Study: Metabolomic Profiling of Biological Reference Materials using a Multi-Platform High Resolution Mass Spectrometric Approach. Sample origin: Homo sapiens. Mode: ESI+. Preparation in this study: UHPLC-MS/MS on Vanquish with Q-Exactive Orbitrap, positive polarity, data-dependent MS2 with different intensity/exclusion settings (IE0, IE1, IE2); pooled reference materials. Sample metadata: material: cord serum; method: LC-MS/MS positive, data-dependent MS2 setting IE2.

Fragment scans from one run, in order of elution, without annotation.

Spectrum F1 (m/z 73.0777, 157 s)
m/z | rel_int
----- | -----
54.0422 | 3
55.0545 | 46
56.0578 | 100
57.0532 | 3
57.0575 | 8
58.0547 | 2
58.0609 | 18

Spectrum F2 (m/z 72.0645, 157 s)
m/z | rel_int
----- | -----
53.0389 | 4
55.0545 | 100
56.0497 | 5
57.0575 | 30

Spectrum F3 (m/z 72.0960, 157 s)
m/z | rel_int
----- | -----
53.0389 | 4
55.0545 | 100
56.0497 | 5
57.0575 | 30

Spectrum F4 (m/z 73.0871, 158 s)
m/z | rel_int
----- | -----
54.0422 | 4
55.0545 | 42
56.0578 | 100
57.0532 | 3
57.0575 | 7
58.0609 | 20
73.0841 | 61

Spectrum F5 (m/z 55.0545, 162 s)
m/z | rel_int
----- | -----
51.0320 | 1
53.0025 | 15
53.0137 | 2
53.0389 | 35
55.0545 | 100

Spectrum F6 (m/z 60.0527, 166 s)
m/z | rel_int
----- | -----
53.1090 | 1
60.0527 | 100

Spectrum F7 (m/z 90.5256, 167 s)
m/z | rel_int
----- | -----
56.9650 | 5
59.0323 | 3
61.0107 | 3
62.9898 | 4
65.0387 | 4
71.9292 | 7
72.0808 | 36
72.9371 | 100
73.0468 | 23
73.0842 | 4
79.0210 | 6
81.0000 | 3

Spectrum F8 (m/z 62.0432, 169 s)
m/z | rel_int
----- | -----
55.6553 | 3
57.3430 | 2
59.5213 | 4
60.4692 | 3
62.0432 | 100

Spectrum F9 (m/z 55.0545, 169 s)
m/z | rel_int
----- | -----
53.0025 | 18
53.0389 | 38
55.0545 | 100

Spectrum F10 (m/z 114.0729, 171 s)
m/z | rel_int
----- | -----
68.0495 | 4
71.0322 | 4
72.0807 | 3
72.9371 | 100
73.0467 | 4
86.0601 | 2
86.0711 | 6
90.9476 | 68
91.0572 | 16
97.0112 | 3
104.0818 | 2
108.9581 | 15

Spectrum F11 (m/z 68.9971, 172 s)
m/z | rel_int
----- | -----
53.0025 | 5
68.9972 | 100

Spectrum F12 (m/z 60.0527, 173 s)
m/z | rel_int
----- | -----
60.0446 | 100
60.0527 | 85
60.0810 | 81

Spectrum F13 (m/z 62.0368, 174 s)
m/z | rel_int
----- | -----
57.3216 | 4
59.5215 | 9
59.9562 | 4
62.0368 | 100

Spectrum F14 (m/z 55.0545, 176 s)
m/z | rel_int
----- | -----
51.0232 | 1
53.0025 | 15
53.0389 | 36
55.0545 | 100

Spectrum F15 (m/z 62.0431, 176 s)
m/z | rel_int
----- | -----
58.6849 | 3
59.3853 | 3
59.5213 | 3
62.0432 | 100

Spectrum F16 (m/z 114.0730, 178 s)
m/z | rel_int
----- | -----
68.0496 | 3
71.0322 | 2
72.0808 | 3
72.9371 | 100
73.0468 | 4
86.0712 | 7
90.9476 | 65
91.0573 | 15
97.0113 | 2
108.9582 | 16

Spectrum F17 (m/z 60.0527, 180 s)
m/z | rel_int
----- | -----
59.9611 | 1
60.0446 | 100
60.0527 | 76
60.0810 | 72

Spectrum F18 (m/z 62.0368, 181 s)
m/z | rel_int
----- | -----
52.3896 | 3
53.6225 | 4
59.5213 | 7
62.0368 | 100

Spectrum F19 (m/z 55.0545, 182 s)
m/z | rel_int
----- | -----
51.0232 | 2
53.0025 | 17
53.0389 | 35
55.0545 | 100

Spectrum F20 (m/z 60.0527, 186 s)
m/z | rel_int
----- | -----
59.9303 | 1
60.0446 | 100
60.0527 | 72
60.0810 | 65

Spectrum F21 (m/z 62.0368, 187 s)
m/z | rel_int
----- | -----
59.5212 | 4
62.0369 | 100

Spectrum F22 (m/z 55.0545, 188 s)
m/z | rel_int
----- | -----
51.0231 | 1
53.0025 | 18
53.0389 | 37
55.0545 | 100

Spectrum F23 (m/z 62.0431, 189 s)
m/z | rel_int
----- | -----
61.9793 | 33
62.0321 | 14
62.0368 | 70
62.0432 | 100

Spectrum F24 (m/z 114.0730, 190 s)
m/z | rel_int
----- | -----
68.0495 | 5
72.0807 | 4
72.9371 | 100
73.0468 | 4
86.0600 | 3
86.0712 | 7
90.9476 | 65
91.0572 | 17
104.0816 | 2
108.9581 | 18

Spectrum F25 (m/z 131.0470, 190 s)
m/z | rel_int
----- | -----
84.0443 | 26
85.0475 | 100
107.9502 | 2
125.9608 | 3

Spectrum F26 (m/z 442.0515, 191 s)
m/z | rel_int
----- | -----
155.9737 | 3
239.0110 | 19
267.0053 | 15
284.9844 | 3
285.0164 | 85
312.9738 | 3
313.0110 | 100
327.0596 | 2

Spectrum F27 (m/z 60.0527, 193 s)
m/z | rel_int
----- | -----
54.0058 | 1
60.0527 | 100

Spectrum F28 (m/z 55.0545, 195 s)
m/z | rel_int
----- | -----
51.0232 | 2
53.0025 | 16
53.0138 | 2
53.0389 | 35
55.0545 | 100

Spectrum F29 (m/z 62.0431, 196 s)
m/z | rel_int
----- | -----
61.9793 | 100
62.0319 | 8
62.0368 | 35
62.0431 | 55

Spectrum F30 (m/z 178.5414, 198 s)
m/z | rel_int
----- | -----
53.9922 | 39
56.0497 | 3
61.9794 | 2
63.9764 | 98
65.9920 | 5
81.0026 | 9
84.9090 | 2
88.0214 | 10
90.9870 | 10
119.0494 | 3
119.0854 | 3
132.9692 | 3
133.9928 | 100
134.9969 | 5
150.9796 | 3
170.1383 | 3

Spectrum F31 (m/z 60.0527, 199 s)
m/z | rel_int
----- | -----
54.0058 | 2
60.0527 | 100

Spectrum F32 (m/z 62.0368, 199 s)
m/z | rel_int
----- | -----
50.2169 | 4
57.6596 | 4
59.5212 | 4
62.0368 | 100

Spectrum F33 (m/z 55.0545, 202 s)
m/z | rel_int
----- | -----
51.0232 | 2
53.0025 | 16
53.0389 | 37
55.0545 | 100

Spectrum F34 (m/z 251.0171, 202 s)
m/z | rel_int
----- | -----
73.0283 | 100
131.9957 | 4
175.9855 | 9
192.1016 | 48

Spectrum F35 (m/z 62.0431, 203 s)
m/z | rel_int
----- | -----
50.2103 | 2
52.2365 | 3
52.6785 | 3
56.1105 | 3
57.9369 | 3
58.9156 | 3
59.5213 | 5
62.0432 | 100

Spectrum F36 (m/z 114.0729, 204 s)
m/z | rel_int
----- | -----
68.0495 | 4
71.0321 | 2
72.0807 | 4
72.9371 | 100
73.0468 | 5
86.0599 | 5
86.0712 | 7
90.9475 | 67
91.0572 | 21
108.9581 | 16

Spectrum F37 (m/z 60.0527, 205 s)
m/z | rel_int
----- | -----
54.0058 | 1
58.1579 | 1
60.0527 | 100

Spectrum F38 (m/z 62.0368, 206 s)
m/z | rel_int
----- | -----
54.8540 | 4
55.5268 | 3
62.0368 | 100

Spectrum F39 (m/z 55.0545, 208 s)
m/z | rel_int
----- | -----
51.0232 | 2
53.0025 | 15
53.0389 | 38
55.0545 | 100

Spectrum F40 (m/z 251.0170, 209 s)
m/z | rel_int
----- | -----
73.0283 | 100
98.9539 | 2
175.9855 | 4
192.1014 | 44
245.7659 | 2
